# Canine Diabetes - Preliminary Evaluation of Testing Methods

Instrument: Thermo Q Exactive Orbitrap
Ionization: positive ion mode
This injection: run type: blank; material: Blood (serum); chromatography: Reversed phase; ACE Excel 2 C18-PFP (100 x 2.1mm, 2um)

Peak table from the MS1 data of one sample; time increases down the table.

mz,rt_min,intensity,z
760.604,0.69,3.9e5,-
878.518,0.69,2.6e5,-
808.534,0.69,2.4e5,-
798.506,0.69,2.2e5,-
446.715,0.69,1.9e5,-
688.578,0.69,1.8e5,-
824.554,0.69,1.4e5,-
635.656,0.69,1.3e5,-
876.512,0.69,1.2e5,-
456.744,0.69,1.1e5,-
697.625,0.69,1.1e5,-
611.690,0.69,1.0e5,-
708.642,0.69,1.0e5,-
988.397,0.69,9.1e4,-
742.543,0.69,4.9e5,-
684.584,0.69,4.7e5,-
682.587,0.69,4.5e5,-
802.499,0.69,4.4e5,-
686.581,0.69,3.8e5,-
744.540,0.69,3.5e5,-
622.633,0.69,2.7e5,-
740.546,0.69,2.6e5,-
504.674,0.69,2.2e5,-
208.084,0.69,2.1e5,-
723.592,0.69,1.7e5,-
388.757,0.69,1.5e5,-
719.576,0.69,1.4e5,-
693.614,0.69,1.3e5,-
722.593,0.69,1.2e5,-
149.938,0.69,1.2e5,-
150.013,0.69,1.2e5,-
916.415,0.69,9.1e4,-
920.411,0.69,9.1e4,-
616.597,0.69,6.9e5,-
496.686,0.69,6.5e5,-
560.635,0.69,6.2e5,-
614.600,0.69,5.4e5,-
618.593,0.69,4.9e5,-
674.555,0.69,3.9e5,-
676.552,0.69,3.3e5,-
790.473,0.69,3.2e5,-
554.644,0.69,3.2e5,-
672.559,0.69,2.7e5,-
746.539,0.69,2.5e5,-
121.974,0.69,2.3e5,-
562.632,0.69,2.2e5,-
678.549,0.69,2.0e5,-
620.589,0.69,1.9e5,-
612.602,0.69,1.8e5,-
918.412,0.69,1.6e5,-
78.031,0.69,1.0e5,-
974.370,0.69,9.9e4,-
976.370,0.69,9.3e4,-
193.130,0.69,9.2e4,-
544.616,0.70,6.9e5,-
378.728,0.70,6.0e5,-
734.511,0.70,5.0e5,-
732.514,0.70,4.7e5,-
202.856,0.70,4.6e5,-
320.769,0.70,3.2e5,-
736.508,0.70,2.8e5,-
730.520,0.70,2.4e5,-
910.381,0.70,1.2e5,-
662.530,0.70,6.7e5,-
668.520,0.70,6.6e5,-
778.446,0.70,6.1e5,-
722.485,0.70,5.7e5,-
724.482,0.70,5.6e5,-
726.479,0.70,4.0e5,-
602.574,0.70,3.8e5,-
612.559,0.70,2.9e5,-
554.600,0.70,2.7e5,-
670.516,0.70,2.4e5,-
262.811,0.70,1.9e5,-
175.118,0.70,4.8e5,-
122.081,0.70,1.8e5,-
156.076,0.70,1.8e5,-
106.086,0.73,5.1e5,1
99.055,0.73,2.6e5,-
153.127,0.73,1.4e5,-
203.052,0.73,1.2e5,-
134.045,0.73,1.2e5,-
94.005,0.73,1.1e5,-
81.070,0.73,1.0e5,-
139.075,0.73,2.5e5,1
127.112,0.73,2.3e5,-
126.055,0.73,9.6e4,-
120.065,0.74,9.6e4,-
143.106,0.74,5.1e5,-
114.055,0.74,3.1e5,-
171.138,0.74,2.5e5,-
89.035,0.74,2.3e5,-
74.060,0.74,6.8e5,-
128.070,0.74,2.1e5,-
86.060,0.74,2.0e5,-
123.044,0.74,1.6e5,-
122.060,0.74,1.0e5,-
155.070,0.74,1.0e5,-
120.077,0.75,6.1e5,1
84.044,0.75,1.2e5,-
